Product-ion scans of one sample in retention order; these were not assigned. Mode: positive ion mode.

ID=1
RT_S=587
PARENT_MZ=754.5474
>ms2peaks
m/z: 184.066 Int.: 100
m/z: 363.276 Int.: 63
m/z: 361.261 Int.: 62
m/z: 392.274 Int.: 48
m/z: 613.532 Int.: 31
m/z: 362.261 Int.: 22
m/z: 364.280 Int.: 21
m/z: 149.127 Int.: 15
m/z: 307.289 Int.: 14
m/z: 393.278 Int.: 14

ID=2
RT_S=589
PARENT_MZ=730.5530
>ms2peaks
m/z: 184.068 Int.: 100
m/z: 337.263 Int.: 73
m/z: 339.279 Int.: 27
m/z: 589.536 Int.: 24
m/z: 340.282 Int.: 17
m/z: 307.294 Int.: 14
m/z: 590.538 Int.: 14
m/z: 392.287 Int.: 13
m/z: 338.269 Int.: 13
m/z: 588.553 Int.: 9

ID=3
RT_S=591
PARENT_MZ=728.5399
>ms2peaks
m/z: 337.265 Int.: 100
m/z: 339.280 Int.: 44
m/z: 589.542 Int.: 35
m/z: 338.267 Int.: 28
m/z: 184.068 Int.: 27
m/z: 590.538 Int.: 25
m/z: 392.282 Int.: 22
m/z: 307.292 Int.: 21
m/z: 306.265 Int.: 18
m/z: 340.284 Int.: 15

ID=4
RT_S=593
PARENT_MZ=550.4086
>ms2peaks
m/z: 378.398 Int.: 100
m/z: 155.007 Int.: 33
m/z: 396.411 Int.: 30
m/z: 550.409 Int.: 24
m/z: 532.399 Int.: 14
m/z: 334.156 Int.: 13
m/z: 380.424 Int.: 12
m/z: 336.173 Int.: 12
m/z: 98.982 Int.: 11
m/z: 97.028 Int.: 10

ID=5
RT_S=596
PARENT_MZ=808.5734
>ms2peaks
m/z: 184.071 Int.: 100
m/z: 146.980 Int.: 37
m/z: 808.575 Int.: 22
m/z: 625.509 Int.: 20
m/z: 749.497 Int.: 18
m/z: 626.511 Int.: 13
m/z: 603.528 Int.: 12
m/z: 750.503 Int.: 7
m/z: 751.510 Int.: 5
m/z: 604.530 Int.: 5

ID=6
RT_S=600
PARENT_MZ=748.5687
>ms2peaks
m/z: 184.069 Int.: 100
m/z: 605.539 Int.: 24
m/z: 606.538 Int.: 11
m/z: 577.507 Int.: 9
m/z: 361.264 Int.: 8
m/z: 185.073 Int.: 8
m/z: 123.115 Int.: 5
m/z: 578.511 Int.: 5
m/z: 111.115 Int.: 4
m/z: 240.095 Int.: 4

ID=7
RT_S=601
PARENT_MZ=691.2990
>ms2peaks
m/z: 691.300 Int.: 100
m/z: 184.073 Int.: 8
m/z: 635.242 Int.: 5
m/z: 351.243 Int.: 4
m/z: 92.120 Int.: 4
m/z: 602.017 Int.: 3
m/z: 449.360 Int.: 3
m/z: 256.072 Int.: 3
m/z: 233.114 Int.: 3
m/z: 483.347 Int.: 3

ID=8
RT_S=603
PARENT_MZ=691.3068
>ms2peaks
m/z: 691.305 Int.: 100
m/z: 635.249 Int.: 4
m/z: 184.070 Int.: 4
m/z: 642.055 Int.: 3
m/z: 321.241 Int.: 2
m/z: 137.137 Int.: 2
m/z: 579.243 Int.: 2
m/z: 186.108 Int.: 2
m/z: 146.977 Int.: 2
m/z: 303.158 Int.: 2

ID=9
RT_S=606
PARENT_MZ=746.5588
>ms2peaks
m/z: 184.070 Int.: 100
m/z: 605.540 Int.: 26
m/z: 606.546 Int.: 17
m/z: 185.074 Int.: 10
m/z: 603.527 Int.: 6
m/z: 577.503 Int.: 5
m/z: 125.000 Int.: 3
m/z: 184.099 Int.: 3
m/z: 153.129 Int.: 3
m/z: 265.243 Int.: 3

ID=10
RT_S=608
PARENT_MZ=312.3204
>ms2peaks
m/z: 312.319 Int.: 100
m/z: 186.180 Int.: 13
m/z: 172.086 Int.: 11
m/z: 310.302 Int.: 10
m/z: 144.137 Int.: 9
m/z: 109.097 Int.: 9
m/z: 149.066 Int.: 9
m/z: 248.969 Int.: 9
m/z: 116.104 Int.: 9
m/z: 123.086 Int.: 8

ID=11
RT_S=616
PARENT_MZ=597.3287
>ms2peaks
m/z: 597.329 Int.: 100
m/z: 184.073 Int.: 7
m/z: 558.025 Int.: 7
m/z: 309.122 Int.: 7
m/z: 594.476 Int.: 6
m/z: 227.063 Int.: 5
m/z: 347.258 Int.: 5
m/z: 311.141 Int.: 4
m/z: 494.744 Int.: 4
m/z: 101.073 Int.: 4

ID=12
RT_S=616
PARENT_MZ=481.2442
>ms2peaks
m/z: 481.244 Int.: 100
m/z: 425.182 Int.: 21
m/z: 479.216 Int.: 10
m/z: 183.015 Int.: 9
m/z: 479.333 Int.: 9
m/z: 167.102 Int.: 9
m/z: 174.989 Int.: 9
m/z: 160.899 Int.: 8
m/z: 339.291 Int.: 8
m/z: 419.373 Int.: 8

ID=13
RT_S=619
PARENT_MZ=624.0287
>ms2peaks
m/z: 622.026 Int.: 100
m/z: 540.002 Int.: 11
m/z: 477.986 Int.: 5
m/z: 558.012 Int.: 4
m/z: 475.990 Int.: 3
m/z: 393.968 Int.: 3
m/z: 455.983 Int.: 3
m/z: 624.031 Int.: 2
m/z: 415.968 Int.: 2

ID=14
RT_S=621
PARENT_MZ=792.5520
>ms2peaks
m/z: 605.538 Int.: 100
m/z: 184.069 Int.: 85
m/z: 606.542 Int.: 60
m/z: 185.073 Int.: 19
m/z: 186.073 Int.: 14
m/z: 265.247 Int.: 13
m/z: 352.278 Int.: 12
m/z: 607.545 Int.: 11
m/z: 341.297 Int.: 10
m/z: 339.281 Int.: 10

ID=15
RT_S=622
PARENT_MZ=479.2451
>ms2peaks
m/z: 479.246 Int.: 100
m/z: 169.017 Int.: 10
m/z: 423.198 Int.: 9
m/z: 338.282 Int.: 8
m/z: 123.076 Int.: 8
m/z: 123.038 Int.: 8
m/z: 261.915 Int.: 8
m/z: 341.286 Int.: 8
m/z: 342.290 Int.: 7
m/z: 422.315 Int.: 7

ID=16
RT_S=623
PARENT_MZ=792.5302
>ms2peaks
m/z: 605.521 Int.: 100
m/z: 184.064 Int.: 89
m/z: 606.522 Int.: 45
m/z: 185.066 Int.: 20
m/z: 607.525 Int.: 11
m/z: 265.241 Int.: 11
m/z: 341.286 Int.: 10
m/z: 186.069 Int.: 10
m/z: 267.255 Int.: 9
m/z: 352.267 Int.: 8

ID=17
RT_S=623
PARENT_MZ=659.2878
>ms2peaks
m/z: 659.287 Int.: 100
m/z: 274.076 Int.: 2
m/z: 639.317 Int.: 2
m/z: 353.165 Int.: 1
m/z: 169.992 Int.: 1
m/z: 657.230 Int.: 1
m/z: 184.063 Int.: 1
m/z: 310.141 Int.: 1
m/z: 391.174 Int.: 1
m/z: 643.790 Int.: 1

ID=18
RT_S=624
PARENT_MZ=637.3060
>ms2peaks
m/z: 353.167 Int.: 100
m/z: 165.022 Int.: 57
m/z: 581.249 Int.: 54
m/z: 637.310 Int.: 50
m/z: 525.183 Int.: 41
m/z: 297.108 Int.: 29
m/z: 241.048 Int.: 25
m/z: 354.174 Int.: 23
m/z: 582.249 Int.: 17
m/z: 298.113 Int.: 16

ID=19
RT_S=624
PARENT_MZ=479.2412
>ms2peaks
m/z: 479.241 Int.: 100
m/z: 184.066 Int.: 12
m/z: 473.267 Int.: 10
m/z: 143.138 Int.: 10
m/z: 123.108 Int.: 9
m/z: 109.097 Int.: 8
m/z: 173.980 Int.: 8
m/z: 157.129 Int.: 8
m/z: 210.136 Int.: 8
m/z: 341.211 Int.: 8

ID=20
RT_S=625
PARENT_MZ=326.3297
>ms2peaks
m/z: 326.330 Int.: 100
m/z: 256.252 Int.: 57
m/z: 285.271 Int.: 31
m/z: 257.255 Int.: 23
m/z: 192.871 Int.: 12
m/z: 159.927 Int.: 11
m/z: 117.094 Int.: 10
m/z: 125.094 Int.: 10
m/z: 222.858 Int.: 10
m/z: 215.885 Int.: 10

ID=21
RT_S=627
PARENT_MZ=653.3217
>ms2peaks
m/z: 653.322 Int.: 100
m/z: 637.330 Int.: 10
m/z: 597.262 Int.: 10
m/z: 184.065 Int.: 10
m/z: 367.195 Int.: 9
m/z: 185.132 Int.: 7
m/z: 327.227 Int.: 7
m/z: 465.274 Int.: 7
m/z: 250.221 Int.: 6
m/z: 353.184 Int.: 6

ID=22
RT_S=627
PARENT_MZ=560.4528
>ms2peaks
m/z: 560.453 Int.: 100
m/z: 504.328 Int.: 14
m/z: 506.354 Int.: 10
m/z: 558.429 Int.: 9
m/z: 416.181 Int.: 8
m/z: 471.377 Int.: 8
m/z: 365.029 Int.: 8
m/z: 392.411 Int.: 8
m/z: 254.138 Int.: 8
m/z: 251.152 Int.: 7

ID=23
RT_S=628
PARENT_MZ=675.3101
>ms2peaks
m/z: 675.310 Int.: 100
m/z: 184.068 Int.: 25
m/z: 643.282 Int.: 17
m/z: 282.277 Int.: 13
m/z: 673.340 Int.: 10
m/z: 147.086 Int.: 10
m/z: 146.094 Int.: 8
m/z: 206.128 Int.: 8
m/z: 300.144 Int.: 8
m/z: 172.118 Int.: 8

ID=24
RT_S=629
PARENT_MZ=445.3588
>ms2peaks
m/z: 445.359 Int.: 100
m/z: 163.012 Int.: 14
m/z: 196.071 Int.: 13
m/z: 172.986 Int.: 12
m/z: 443.331 Int.: 12
m/z: 183.870 Int.: 9
m/z: 223.063 Int.: 8
m/z: 286.033 Int.: 8
m/z: 342.324 Int.: 8
m/z: 306.980 Int.: 8

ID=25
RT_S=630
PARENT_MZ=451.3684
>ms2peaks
m/z: 451.371 Int.: 100
m/z: 236.237 Int.: 43
m/z: 449.293 Int.: 38
m/z: 366.206 Int.: 36
m/z: 149.127 Int.: 35
m/z: 185.924 Int.: 35
m/z: 246.292 Int.: 32
m/z: 109.099 Int.: 32
m/z: 449.190 Int.: 31
m/z: 168.032 Int.: 30

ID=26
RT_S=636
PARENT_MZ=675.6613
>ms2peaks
m/z: 338.333 Int.: 100
m/z: 339.336 Int.: 32
m/z: 321.307 Int.: 28
m/z: 303.296 Int.: 20
m/z: 111.115 Int.: 10
m/z: 139.109 Int.: 8
m/z: 97.099 Int.: 7
m/z: 121.098 Int.: 6
m/z: 322.316 Int.: 6
m/z: 240.225 Int.: 6

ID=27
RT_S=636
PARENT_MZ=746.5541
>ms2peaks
m/z: 184.069 Int.: 100
m/z: 605.536 Int.: 30
m/z: 606.540 Int.: 17
m/z: 185.073 Int.: 8
m/z: 265.245 Int.: 4
m/z: 308.289 Int.: 4
m/z: 607.543 Int.: 4
m/z: 744.579 Int.: 3
m/z: 605.632 Int.: 3
m/z: 124.997 Int.: 2

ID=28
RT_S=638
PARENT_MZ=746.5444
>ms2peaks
m/z: 184.067 Int.: 100
m/z: 605.527 Int.: 37
m/z: 606.531 Int.: 17
m/z: 185.069 Int.: 4
m/z: 607.533 Int.: 4
m/z: 265.241 Int.: 4
m/z: 339.277 Int.: 3
m/z: 308.284 Int.: 3
m/z: 341.291 Int.: 2
m/z: 123.111 Int.: 2

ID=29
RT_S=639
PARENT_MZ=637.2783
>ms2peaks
m/z: 637.278 Int.: 100
m/z: 449.129 Int.: 28
m/z: 581.216 Int.: 12
m/z: 450.134 Int.: 8
m/z: 239.033 Int.: 5
m/z: 147.110 Int.: 4
m/z: 582.222 Int.: 4
m/z: 393.070 Int.: 4
m/z: 271.196 Int.: 4
m/z: 369.164 Int.: 3

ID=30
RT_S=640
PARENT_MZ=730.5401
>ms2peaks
m/z: 184.065 Int.: 100
m/z: 339.274 Int.: 47
m/z: 589.529 Int.: 43
m/z: 337.258 Int.: 41
m/z: 392.276 Int.: 25
m/z: 590.535 Int.: 24
m/z: 338.264 Int.: 16
m/z: 245.209 Int.: 14
m/z: 155.003 Int.: 14
m/z: 554.485 Int.: 12

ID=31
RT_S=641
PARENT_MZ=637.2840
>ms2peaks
m/z: 637.284 Int.: 100
m/z: 449.133 Int.: 33
m/z: 450.137 Int.: 14
m/z: 581.225 Int.: 11
m/z: 184.065 Int.: 8
m/z: 582.226 Int.: 5
m/z: 147.111 Int.: 4
m/z: 239.036 Int.: 4
m/z: 583.234 Int.: 4
m/z: 133.091 Int.: 4

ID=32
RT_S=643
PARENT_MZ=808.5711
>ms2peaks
m/z: 184.070 Int.: 100
m/z: 146.979 Int.: 24
m/z: 808.570 Int.: 18
m/z: 625.507 Int.: 15
m/z: 749.501 Int.: 13
m/z: 750.497 Int.: 8
m/z: 207.994 Int.: 6
m/z: 626.508 Int.: 6
m/z: 603.527 Int.: 5
m/z: 604.531 Int.: 4

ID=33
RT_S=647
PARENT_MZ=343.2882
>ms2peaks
m/z: 184.073 Int.: 100
m/z: 264.269 Int.: 89
m/z: 125.001 Int.: 29
m/z: 265.276 Int.: 16
m/z: 104.106 Int.: 14
m/z: 185.075 Int.: 10
m/z: 121.103 Int.: 9
m/z: 199.224 Int.: 8
m/z: 170.059 Int.: 7
m/z: 170.196 Int.: 7

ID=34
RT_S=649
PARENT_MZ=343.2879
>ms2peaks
m/z: 184.072 Int.: 100
m/z: 264.270 Int.: 95
m/z: 125.001 Int.: 40
m/z: 265.276 Int.: 15
m/z: 185.077 Int.: 13
m/z: 139.111 Int.: 11
m/z: 327.173 Int.: 11
m/z: 183.019 Int.: 10
m/z: 109.103 Int.: 10
m/z: 300.156 Int.: 9

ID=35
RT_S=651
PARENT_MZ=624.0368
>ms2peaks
m/z: 622.034 Int.: 100
m/z: 540.010 Int.: 12
m/z: 477.994 Int.: 5
m/z: 558.019 Int.: 4
m/z: 393.972 Int.: 4
m/z: 475.996 Int.: 3
m/z: 455.991 Int.: 3
m/z: 415.975 Int.: 3
m/z: 624.038 Int.: 3
m/z: 413.979 Int.: 2

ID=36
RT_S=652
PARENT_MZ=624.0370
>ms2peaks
m/z: 622.034 Int.: 100
m/z: 540.009 Int.: 16
m/z: 477.992 Int.: 6
m/z: 393.973 Int.: 5
m/z: 558.019 Int.: 5
m/z: 475.996 Int.: 4
m/z: 455.988 Int.: 3
m/z: 624.039 Int.: 3
m/z: 415.975 Int.: 3
m/z: 331.957 Int.: 2

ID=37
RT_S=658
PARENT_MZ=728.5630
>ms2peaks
m/z: 337.275 Int.: 100
m/z: 184.074 Int.: 82
m/z: 392.294 Int.: 30
m/z: 587.548 Int.: 29
m/z: 339.292 Int.: 27
m/z: 542.494 Int.: 26
m/z: 589.554 Int.: 25
m/z: 307.301 Int.: 17
m/z: 340.288 Int.: 16
m/z: 466.339 Int.: 14

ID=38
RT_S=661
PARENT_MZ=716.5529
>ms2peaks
m/z: 264.264 Int.: 100
m/z: 184.070 Int.: 92
m/z: 518.484 Int.: 27
m/z: 252.263 Int.: 17
m/z: 265.268 Int.: 16
m/z: 536.494 Int.: 13
m/z: 282.273 Int.: 13
m/z: 339.284 Int.: 10
m/z: 537.498 Int.: 9
m/z: 272.254 Int.: 9

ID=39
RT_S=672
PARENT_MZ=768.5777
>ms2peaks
m/z: 184.071 Int.: 100
m/z: 146.979 Int.: 44
m/z: 709.507 Int.: 37
m/z: 563.529 Int.: 20
m/z: 768.577 Int.: 20
m/z: 710.517 Int.: 14
m/z: 279.262 Int.: 12
m/z: 185.073 Int.: 11
m/z: 708.495 Int.: 10
m/z: 766.564 Int.: 9

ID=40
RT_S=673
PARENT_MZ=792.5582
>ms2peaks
m/z: 605.544 Int.: 100
m/z: 184.071 Int.: 58
m/z: 606.547 Int.: 56
m/z: 607.550 Int.: 12
m/z: 265.251 Int.: 9
m/z: 352.283 Int.: 7
m/z: 341.303 Int.: 6
m/z: 339.285 Int.: 5
m/z: 185.075 Int.: 5
m/z: 354.293 Int.: 5

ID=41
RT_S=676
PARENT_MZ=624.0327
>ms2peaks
m/z: 622.029 Int.: 100
m/z: 540.004 Int.: 16
m/z: 477.987 Int.: 5
m/z: 558.015 Int.: 4
m/z: 393.968 Int.: 4
m/z: 475.992 Int.: 3
m/z: 413.974 Int.: 3
m/z: 624.031 Int.: 3
m/z: 415.971 Int.: 3
m/z: 331.954 Int.: 3

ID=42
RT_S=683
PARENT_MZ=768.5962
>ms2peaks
m/z: 184.076 Int.: 100
m/z: 709.524 Int.: 27
m/z: 146.983 Int.: 27
m/z: 768.595 Int.: 24
m/z: 710.525 Int.: 19
m/z: 563.547 Int.: 14
m/z: 707.517 Int.: 10
m/z: 375.261 Int.: 7
m/z: 585.530 Int.: 7
m/z: 467.381 Int.: 6

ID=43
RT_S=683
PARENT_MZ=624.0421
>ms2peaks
m/z: 622.039 Int.: 100
m/z: 540.014 Int.: 14
m/z: 477.995 Int.: 5
m/z: 558.023 Int.: 5
m/z: 393.976 Int.: 4
m/z: 476.001 Int.: 4
m/z: 624.043 Int.: 3
m/z: 455.993 Int.: 3
m/z: 331.959 Int.: 3
m/z: 413.982 Int.: 3

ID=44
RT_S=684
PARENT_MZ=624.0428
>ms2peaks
m/z: 622.039 Int.: 100
m/z: 540.013 Int.: 13
m/z: 558.023 Int.: 5
m/z: 477.995 Int.: 5
m/z: 624.042 Int.: 3
m/z: 476.002 Int.: 3
m/z: 393.975 Int.: 3
m/z: 455.994 Int.: 2
m/z: 541.014 Int.: 2
m/z: 413.982 Int.: 2

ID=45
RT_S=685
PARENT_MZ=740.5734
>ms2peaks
m/z: 184.075 Int.: 100
m/z: 740.575 Int.: 80
m/z: 597.497 Int.: 14
m/z: 313.283 Int.: 12
m/z: 556.516 Int.: 9
m/z: 146.983 Int.: 8
m/z: 185.077 Int.: 8
m/z: 738.565 Int.: 7
m/z: 601.518 Int.: 7
m/z: 264.271 Int.: 7

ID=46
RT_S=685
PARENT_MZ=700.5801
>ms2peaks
m/z: 264.271 Int.: 100
m/z: 265.274 Int.: 19
m/z: 184.075 Int.: 15
m/z: 282.284 Int.: 11
m/z: 252.273 Int.: 10
m/z: 520.515 Int.: 9
m/z: 682.569 Int.: 8
m/z: 521.517 Int.: 8
m/z: 502.502 Int.: 5
m/z: 256.267 Int.: 4

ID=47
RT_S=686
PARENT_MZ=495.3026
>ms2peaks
m/z: 495.304 Int.: 100
m/z: 184.079 Int.: 17
m/z: 113.014 Int.: 8
m/z: 367.262 Int.: 8
m/z: 493.339 Int.: 7
m/z: 319.303 Int.: 7
m/z: 165.095 Int.: 7
m/z: 189.008 Int.: 6
m/z: 158.997 Int.: 6
m/z: 367.033 Int.: 6

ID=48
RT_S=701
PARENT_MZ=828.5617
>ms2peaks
m/z: 184.075 Int.: 100
m/z: 645.493 Int.: 24
m/z: 828.562 Int.: 21
m/z: 146.983 Int.: 19
m/z: 769.488 Int.: 17
m/z: 646.495 Int.: 13
m/z: 489.364 Int.: 9
m/z: 624.512 Int.: 9
m/z: 770.492 Int.: 7
m/z: 500.316 Int.: 7

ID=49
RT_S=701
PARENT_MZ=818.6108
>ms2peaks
m/z: 184.075 Int.: 100
m/z: 759.539 Int.: 23
m/z: 146.983 Int.: 22
m/z: 185.078 Int.: 20
m/z: 633.588 Int.: 19
m/z: 818.614 Int.: 19
m/z: 631.571 Int.: 15
m/z: 635.544 Int.: 12
m/z: 760.549 Int.: 10
m/z: 265.251 Int.: 9

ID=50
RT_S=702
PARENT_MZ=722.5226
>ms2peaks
m/z: 184.076 Int.: 100
m/z: 359.263 Int.: 29
m/z: 185.079 Int.: 12
m/z: 360.263 Int.: 10
m/z: 266.289 Int.: 10
m/z: 364.265 Int.: 8
m/z: 361.278 Int.: 7
m/z: 279.274 Int.: 4
m/z: 131.086 Int.: 4
m/z: 280.273 Int.: 4

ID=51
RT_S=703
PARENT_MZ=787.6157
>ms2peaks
m/z: 184.076 Int.: 100
m/z: 605.559 Int.: 23
m/z: 185.079 Int.: 12
m/z: 606.559 Int.: 7
m/z: 787.618 Int.: 5
m/z: 186.081 Int.: 4
m/z: 265.255 Int.: 3
m/z: 339.295 Int.: 3
m/z: 603.541 Int.: 3
m/z: 125.001 Int.: 2

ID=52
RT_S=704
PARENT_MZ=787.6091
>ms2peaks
m/z: 184.074 Int.: 100
m/z: 605.553 Int.: 20
m/z: 185.078 Int.: 13
m/z: 606.555 Int.: 5
m/z: 186.079 Int.: 4
m/z: 125.000 Int.: 3
m/z: 784.584 Int.: 3
m/z: 787.608 Int.: 3
m/z: 352.285 Int.: 2

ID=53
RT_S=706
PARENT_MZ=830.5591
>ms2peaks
m/z: 184.074 Int.: 100
m/z: 645.486 Int.: 12
m/z: 146.983 Int.: 12
m/z: 769.479 Int.: 9
m/z: 185.077 Int.: 6
m/z: 388.187 Int.: 6
m/z: 828.554 Int.: 6
m/z: 646.491 Int.: 6
m/z: 489.359 Int.: 5
m/z: 613.351 Int.: 4

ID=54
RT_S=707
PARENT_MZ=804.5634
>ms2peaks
m/z: 184.076 Int.: 100
m/z: 146.984 Int.: 17
m/z: 804.564 Int.: 12
m/z: 621.495 Int.: 10
m/z: 745.490 Int.: 10
m/z: 622.496 Int.: 4
m/z: 746.492 Int.: 4
m/z: 185.077 Int.: 4
m/z: 599.512 Int.: 3
m/z: 600.516 Int.: 2

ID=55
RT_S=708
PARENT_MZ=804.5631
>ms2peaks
m/z: 184.076 Int.: 100
m/z: 146.983 Int.: 15
m/z: 804.564 Int.: 13
m/z: 621.494 Int.: 11
m/z: 745.490 Int.: 10
m/z: 622.499 Int.: 6
m/z: 746.493 Int.: 5
m/z: 599.515 Int.: 4
m/z: 185.078 Int.: 4
m/z: 222.091 Int.: 3

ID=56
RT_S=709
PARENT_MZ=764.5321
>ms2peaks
m/z: 184.075 Int.: 100
m/z: 623.512 Int.: 32
m/z: 185.078 Int.: 17
m/z: 146.984 Int.: 10
m/z: 624.513 Int.: 9
m/z: 709.526 Int.: 8
m/z: 707.475 Int.: 7
m/z: 625.526 Int.: 6
m/z: 125.001 Int.: 5
m/z: 186.078 Int.: 5

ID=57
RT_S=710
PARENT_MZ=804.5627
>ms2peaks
m/z: 184.076 Int.: 100
m/z: 146.983 Int.: 18
m/z: 804.560 Int.: 11
m/z: 621.492 Int.: 11
m/z: 745.489 Int.: 7
m/z: 622.496 Int.: 6
m/z: 185.079 Int.: 5
m/z: 599.513 Int.: 4
m/z: 746.491 Int.: 3
m/z: 222.090 Int.: 3

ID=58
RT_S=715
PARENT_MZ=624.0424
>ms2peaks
m/z: 622.039 Int.: 100
m/z: 540.014 Int.: 11
m/z: 477.995 Int.: 5
m/z: 558.025 Int.: 4
m/z: 476.001 Int.: 4
m/z: 624.043 Int.: 3
m/z: 455.994 Int.: 3
m/z: 393.976 Int.: 3
m/z: 541.017 Int.: 2
m/z: 415.980 Int.: 2

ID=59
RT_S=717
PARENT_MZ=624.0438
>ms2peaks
m/z: 622.040 Int.: 100
m/z: 540.015 Int.: 13
m/z: 477.998 Int.: 5
m/z: 558.023 Int.: 4
m/z: 624.041 Int.: 4
m/z: 393.976 Int.: 3
m/z: 476.001 Int.: 2
m/z: 413.983 Int.: 2
m/z: 455.994 Int.: 2

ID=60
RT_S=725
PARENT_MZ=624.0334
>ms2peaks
m/z: 622.030 Int.: 100
m/z: 540.006 Int.: 12
m/z: 477.990 Int.: 5
m/z: 558.017 Int.: 4
m/z: 475.992 Int.: 4
m/z: 455.986 Int.: 3
m/z: 624.035 Int.: 3
m/z: 393.970 Int.: 3
m/z: 331.952 Int.: 3
m/z: 413.977 Int.: 2

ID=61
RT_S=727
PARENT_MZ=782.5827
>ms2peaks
m/z: 184.078 Int.: 100
m/z: 782.580 Int.: 12
m/z: 185.079 Int.: 12
m/z: 125.001 Int.: 4

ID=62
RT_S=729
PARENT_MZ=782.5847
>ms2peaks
m/z: 184.078 Int.: 100
m/z: 782.582 Int.: 22
m/z: 185.079 Int.: 21
m/z: 125.002 Int.: 8
m/z: 186.080 Int.: 3

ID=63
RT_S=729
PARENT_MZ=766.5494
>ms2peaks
m/z: 184.075 Int.: 100
m/z: 625.525 Int.: 61
m/z: 626.529 Int.: 25
m/z: 339.293 Int.: 24
m/z: 185.078 Int.: 10
m/z: 627.535 Int.: 8
m/z: 330.284 Int.: 6
m/z: 203.183 Int.: 6
m/z: 340.295 Int.: 5
m/z: 135.117 Int.: 4

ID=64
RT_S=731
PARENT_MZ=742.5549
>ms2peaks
m/z: 184.075 Int.: 100
m/z: 601.527 Int.: 45
m/z: 602.531 Int.: 19
m/z: 185.081 Int.: 7
m/z: 265.257 Int.: 6
m/z: 603.538 Int.: 4
m/z: 125.003 Int.: 4
m/z: 337.278 Int.: 3
m/z: 339.293 Int.: 3
m/z: 186.081 Int.: 3

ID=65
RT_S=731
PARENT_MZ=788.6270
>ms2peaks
m/z: 184.076 Int.: 100
m/z: 185.079 Int.: 13
m/z: 186.080 Int.: 11
m/z: 605.561 Int.: 4
m/z: 785.590 Int.: 3
m/z: 788.630 Int.: 2
m/z: 125.002 Int.: 2

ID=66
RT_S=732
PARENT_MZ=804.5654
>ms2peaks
m/z: 184.076 Int.: 100
m/z: 621.496 Int.: 77
m/z: 146.984 Int.: 61
m/z: 804.565 Int.: 50
m/z: 745.489 Int.: 48
m/z: 622.499 Int.: 26
m/z: 746.492 Int.: 21
m/z: 599.512 Int.: 18
m/z: 313.279 Int.: 11
m/z: 747.495 Int.: 7

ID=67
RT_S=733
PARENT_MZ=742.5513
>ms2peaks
m/z: 184.076 Int.: 100
m/z: 601.529 Int.: 53
m/z: 602.529 Int.: 29
m/z: 603.537 Int.: 8
m/z: 146.984 Int.: 5
m/z: 263.240 Int.: 5
m/z: 265.257 Int.: 4
m/z: 605.557 Int.: 3
m/z: 247.245 Int.: 3
m/z: 125.001 Int.: 3

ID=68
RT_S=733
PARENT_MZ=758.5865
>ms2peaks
m/z: 184.079 Int.: 100
m/z: 185.080 Int.: 16
m/z: 758.583 Int.: 12
m/z: 125.002 Int.: 5
m/z: 186.081 Int.: 2

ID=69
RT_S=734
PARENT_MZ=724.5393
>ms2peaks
m/z: 361.279 Int.: 100
m/z: 184.077 Int.: 43
m/z: 364.267 Int.: 33
m/z: 362.283 Int.: 29
m/z: 279.271 Int.: 16
m/z: 203.182 Int.: 13
m/z: 135.119 Int.: 10
m/z: 583.522 Int.: 10
m/z: 365.271 Int.: 9
m/z: 131.088 Int.: 8

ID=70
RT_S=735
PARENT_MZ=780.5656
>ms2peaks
m/z: 184.077 Int.: 100
m/z: 146.984 Int.: 21
m/z: 780.565 Int.: 16
m/z: 597.496 Int.: 15
m/z: 721.490 Int.: 11
m/z: 575.513 Int.: 7
m/z: 722.492 Int.: 6
m/z: 598.498 Int.: 5
m/z: 185.080 Int.: 4
m/z: 576.518 Int.: 2

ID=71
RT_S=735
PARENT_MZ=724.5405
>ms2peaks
m/z: 361.280 Int.: 100
m/z: 364.266 Int.: 31
m/z: 362.283 Int.: 29
m/z: 184.076 Int.: 28
m/z: 279.273 Int.: 14
m/z: 266.288 Int.: 14
m/z: 203.182 Int.: 14
m/z: 583.519 Int.: 11
m/z: 269.231 Int.: 8
m/z: 330.283 Int.: 7

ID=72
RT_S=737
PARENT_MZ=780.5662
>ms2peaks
m/z: 184.077 Int.: 100
m/z: 146.984 Int.: 37
m/z: 780.565 Int.: 26
m/z: 597.496 Int.: 24
m/z: 721.490 Int.: 17
m/z: 575.512 Int.: 10
m/z: 598.500 Int.: 10
m/z: 722.493 Int.: 8
m/z: 576.515 Int.: 4
m/z: 185.080 Int.: 3

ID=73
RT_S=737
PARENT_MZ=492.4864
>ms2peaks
m/z: 236.242 Int.: 100
m/z: 264.273 Int.: 82
m/z: 237.244 Int.: 24
m/z: 224.241 Int.: 24
m/z: 282.278 Int.: 14
m/z: 254.253 Int.: 8
m/z: 225.246 Int.: 8
m/z: 265.275 Int.: 8
m/z: 236.064 Int.: 6
m/z: 111.103 Int.: 5

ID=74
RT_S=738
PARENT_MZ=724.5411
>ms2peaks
m/z: 361.280 Int.: 100
m/z: 364.267 Int.: 28
m/z: 184.076 Int.: 24
m/z: 362.283 Int.: 23
m/z: 279.273 Int.: 19
m/z: 203.183 Int.: 16
m/z: 266.288 Int.: 13
m/z: 583.519 Int.: 12
m/z: 269.232 Int.: 8
m/z: 119.087 Int.: 8

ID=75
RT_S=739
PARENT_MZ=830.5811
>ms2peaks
m/z: 647.512 Int.: 100
m/z: 184.076 Int.: 77
m/z: 830.581 Int.: 63
m/z: 146.984 Int.: 58
m/z: 771.506 Int.: 50
m/z: 648.513 Int.: 45
m/z: 772.509 Int.: 34
m/z: 625.534 Int.: 17
m/z: 773.515 Int.: 14
m/z: 626.534 Int.: 12

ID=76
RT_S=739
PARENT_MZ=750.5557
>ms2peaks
m/z: 387.295 Int.: 100
m/z: 184.076 Int.: 71
m/z: 388.299 Int.: 27
m/z: 364.265 Int.: 19
m/z: 279.271 Int.: 15
m/z: 361.282 Int.: 11
m/z: 185.079 Int.: 10
m/z: 121.102 Int.: 10
m/z: 365.272 Int.: 10
m/z: 385.278 Int.: 9

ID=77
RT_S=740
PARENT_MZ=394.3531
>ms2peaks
m/z: 394.354 Int.: 100
m/z: 134.098 Int.: 22
m/z: 323.265 Int.: 6
m/z: 322.257 Int.: 3
m/z: 135.102 Int.: 2
m/z: 136.106 Int.: 1
m/z: 324.267 Int.: 1
m/z: 148.118 Int.: 1
m/z: 282.229 Int.: 1
m/z: 210.129 Int.: 1

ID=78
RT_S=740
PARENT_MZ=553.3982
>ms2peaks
m/z: 313.185 Int.: 100
m/z: 553.398 Int.: 61
m/z: 314.188 Int.: 20
m/z: 300.294 Int.: 9
m/z: 315.184 Int.: 9
m/z: 538.529 Int.: 7
m/z: 263.202 Int.: 6
m/z: 282.283 Int.: 4
m/z: 520.531 Int.: 3
m/z: 181.058 Int.: 3

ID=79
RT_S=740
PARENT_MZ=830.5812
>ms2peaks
m/z: 647.511 Int.: 100
m/z: 830.580 Int.: 77
m/z: 184.076 Int.: 76
m/z: 146.984 Int.: 61
m/z: 771.506 Int.: 56
m/z: 648.514 Int.: 37
m/z: 772.506 Int.: 33
m/z: 625.529 Int.: 26
m/z: 339.291 Int.: 15
m/z: 773.512 Int.: 12

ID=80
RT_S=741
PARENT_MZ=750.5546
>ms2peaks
m/z: 387.295 Int.: 100
m/z: 184.076 Int.: 63
m/z: 361.279 Int.: 31
m/z: 388.300 Int.: 26
m/z: 364.266 Int.: 25
m/z: 279.272 Int.: 19
m/z: 185.080 Int.: 15
m/z: 609.533 Int.: 10
m/z: 266.289 Int.: 9
m/z: 121.103 Int.: 8

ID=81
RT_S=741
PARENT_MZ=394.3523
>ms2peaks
m/z: 394.352 Int.: 100
m/z: 134.098 Int.: 15
m/z: 323.264 Int.: 3
m/z: 322.259 Int.: 3
m/z: 106.067 Int.: 1
m/z: 135.100 Int.: 1
m/z: 336.273 Int.: 1
m/z: 136.104 Int.: 1
m/z: 119.081 Int.: 1
m/z: 324.277 Int.: 1

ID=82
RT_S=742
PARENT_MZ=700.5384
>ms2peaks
m/z: 337.277 Int.: 100
m/z: 338.281 Int.: 23
m/z: 364.266 Int.: 15
m/z: 279.271 Int.: 15
m/z: 559.515 Int.: 13
m/z: 184.076 Int.: 11
m/z: 266.287 Int.: 10
m/z: 339.289 Int.: 8
m/z: 263.242 Int.: 6
m/z: 561.534 Int.: 6

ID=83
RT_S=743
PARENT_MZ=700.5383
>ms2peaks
m/z: 337.278 Int.: 100
m/z: 338.282 Int.: 22
m/z: 364.265 Int.: 17
m/z: 279.272 Int.: 12
m/z: 184.075 Int.: 10
m/z: 266.290 Int.: 9
m/z: 339.291 Int.: 8
m/z: 561.535 Int.: 8
m/z: 559.514 Int.: 6
m/z: 123.117 Int.: 6

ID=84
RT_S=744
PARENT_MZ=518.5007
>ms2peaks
m/z: 262.256 Int.: 100
m/z: 263.260 Int.: 26
m/z: 250.254 Int.: 24
m/z: 280.265 Int.: 22
m/z: 264.270 Int.: 14
m/z: 179.004 Int.: 9
m/z: 465.342 Int.: 9
m/z: 121.105 Int.: 9
m/z: 107.085 Int.: 8
m/z: 265.280 Int.: 8

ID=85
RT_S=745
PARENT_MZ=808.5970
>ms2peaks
m/z: 184.076 Int.: 100
m/z: 146.984 Int.: 19
m/z: 623.511 Int.: 14
m/z: 806.579 Int.: 12
m/z: 747.504 Int.: 9
m/z: 808.596 Int.: 8
m/z: 185.079 Int.: 7
m/z: 624.515 Int.: 6
m/z: 601.527 Int.: 5
m/z: 748.509 Int.: 4

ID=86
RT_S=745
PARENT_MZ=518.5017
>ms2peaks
m/z: 262.256 Int.: 100
m/z: 263.261 Int.: 19
m/z: 250.257 Int.: 16
m/z: 282.280 Int.: 13
m/z: 283.277 Int.: 9
m/z: 281.262 Int.: 8
m/z: 155.076 Int.: 7
m/z: 265.289 Int.: 7
m/z: 160.925 Int.: 7
m/z: 280.267 Int.: 7

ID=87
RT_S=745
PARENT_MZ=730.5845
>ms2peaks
m/z: 184.076 Int.: 100
m/z: 339.293 Int.: 46
m/z: 340.297 Int.: 10
m/z: 392.296 Int.: 9
m/z: 307.309 Int.: 8
m/z: 337.276 Int.: 7
m/z: 589.550 Int.: 6
m/z: 590.565 Int.: 5
m/z: 591.577 Int.: 5
m/z: 294.319 Int.: 4

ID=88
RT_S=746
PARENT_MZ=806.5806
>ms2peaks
m/z: 184.076 Int.: 100
m/z: 146.984 Int.: 36
m/z: 806.580 Int.: 30
m/z: 747.505 Int.: 20
m/z: 623.511 Int.: 20
m/z: 624.514 Int.: 10
m/z: 748.508 Int.: 9
m/z: 601.528 Int.: 9
m/z: 602.532 Int.: 5
m/z: 185.079 Int.: 4

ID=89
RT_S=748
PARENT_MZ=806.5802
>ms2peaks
m/z: 184.076 Int.: 100
m/z: 146.984 Int.: 47
m/z: 806.580 Int.: 32
m/z: 623.510 Int.: 30
m/z: 747.504 Int.: 22
m/z: 624.513 Int.: 13
m/z: 601.528 Int.: 13
m/z: 748.509 Int.: 8
m/z: 602.530 Int.: 5
m/z: 749.508 Int.: 4

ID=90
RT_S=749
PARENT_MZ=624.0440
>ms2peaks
m/z: 622.040 Int.: 100
m/z: 540.015 Int.: 13
m/z: 558.025 Int.: 4
m/z: 477.996 Int.: 4
m/z: 476.001 Int.: 3
m/z: 624.044 Int.: 3
m/z: 393.977 Int.: 3
m/z: 455.994 Int.: 2
m/z: 331.957 Int.: 2
m/z: 413.981 Int.: 2

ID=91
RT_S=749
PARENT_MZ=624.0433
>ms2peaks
m/z: 622.040 Int.: 100
m/z: 540.014 Int.: 14
m/z: 477.996 Int.: 7
m/z: 558.024 Int.: 5
m/z: 476.001 Int.: 4
m/z: 393.975 Int.: 4
m/z: 415.978 Int.: 3
m/z: 413.981 Int.: 3
m/z: 331.958 Int.: 3
m/z: 624.044 Int.: 3

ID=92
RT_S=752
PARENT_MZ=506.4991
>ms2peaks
m/z: 250.257 Int.: 100
m/z: 268.264 Int.: 40
m/z: 251.257 Int.: 36
m/z: 239.253 Int.: 26
m/z: 238.260 Int.: 22
m/z: 264.272 Int.: 16
m/z: 252.273 Int.: 14
m/z: 145.100 Int.: 12
m/z: 266.101 Int.: 11
m/z: 141.048 Int.: 11

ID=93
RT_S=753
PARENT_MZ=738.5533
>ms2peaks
m/z: 361.277 Int.: 100
m/z: 378.282 Int.: 36
m/z: 362.281 Int.: 36
m/z: 184.076 Int.: 29
m/z: 597.528 Int.: 26
m/z: 203.184 Int.: 22
m/z: 293.284 Int.: 18
m/z: 171.120 Int.: 14
m/z: 119.088 Int.: 13
m/z: 133.102 Int.: 13

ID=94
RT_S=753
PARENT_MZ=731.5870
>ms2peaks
m/z: 184.076 Int.: 100
m/z: 339.293 Int.: 64
m/z: 340.299 Int.: 16
m/z: 392.299 Int.: 12
m/z: 185.078 Int.: 12
m/z: 307.299 Int.: 11
m/z: 591.579 Int.: 11
m/z: 589.561 Int.: 8
m/z: 294.320 Int.: 8
m/z: 589.518 Int.: 8

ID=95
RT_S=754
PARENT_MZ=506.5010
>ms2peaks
m/z: 250.257 Int.: 100
m/z: 251.261 Int.: 33
m/z: 268.265 Int.: 22
m/z: 264.272 Int.: 21
m/z: 239.257 Int.: 20
m/z: 236.242 Int.: 16
m/z: 238.258 Int.: 13
m/z: 282.277 Int.: 11
m/z: 269.268 Int.: 9
m/z: 252.271 Int.: 7

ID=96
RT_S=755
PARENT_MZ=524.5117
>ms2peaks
m/z: 250.257 Int.: 100
m/z: 251.259 Int.: 21
m/z: 268.267 Int.: 18
m/z: 264.271 Int.: 15
m/z: 238.256 Int.: 12
m/z: 236.242 Int.: 5
m/z: 269.271 Int.: 4
m/z: 265.275 Int.: 4
m/z: 506.501 Int.: 3
m/z: 252.267 Int.: 3

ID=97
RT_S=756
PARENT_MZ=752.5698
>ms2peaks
m/z: 361.278 Int.: 100
m/z: 359.262 Int.: 84
m/z: 611.550 Int.: 66
m/z: 184.075 Int.: 50
m/z: 612.555 Int.: 43
m/z: 387.293 Int.: 40
m/z: 360.266 Int.: 37
m/z: 390.285 Int.: 35
m/z: 269.227 Int.: 28
m/z: 362.283 Int.: 25

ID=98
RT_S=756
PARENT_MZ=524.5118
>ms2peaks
m/z: 250.257 Int.: 100
m/z: 251.260 Int.: 17
m/z: 268.267 Int.: 13
m/z: 264.273 Int.: 13
m/z: 238.256 Int.: 12
m/z: 236.240 Int.: 5
m/z: 265.274 Int.: 4
m/z: 269.269 Int.: 4
m/z: 506.500 Int.: 3
m/z: 256.264 Int.: 3

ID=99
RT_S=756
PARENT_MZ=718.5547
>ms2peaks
m/z: 184.076 Int.: 100
m/z: 577.528 Int.: 57
m/z: 578.532 Int.: 24
m/z: 185.079 Int.: 9
m/z: 308.304 Int.: 7
m/z: 239.240 Int.: 7
m/z: 265.257 Int.: 6
m/z: 247.244 Int.: 6
m/z: 339.293 Int.: 5
m/z: 579.531 Int.: 5

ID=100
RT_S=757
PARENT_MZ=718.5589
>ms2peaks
m/z: 184.078 Int.: 100
m/z: 577.534 Int.: 96
m/z: 578.538 Int.: 41
m/z: 579.543 Int.: 11
m/z: 265.261 Int.: 6
m/z: 109.106 Int.: 6
m/z: 313.281 Int.: 6
m/z: 95.088 Int.: 5
m/z: 308.302 Int.: 5
m/z: 339.299 Int.: 5

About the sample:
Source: Homo sapiens
Mass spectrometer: maXis
Study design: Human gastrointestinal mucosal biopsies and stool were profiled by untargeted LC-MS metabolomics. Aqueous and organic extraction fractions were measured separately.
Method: organic extract, maXis
Material: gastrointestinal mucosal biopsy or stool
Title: Human dataset
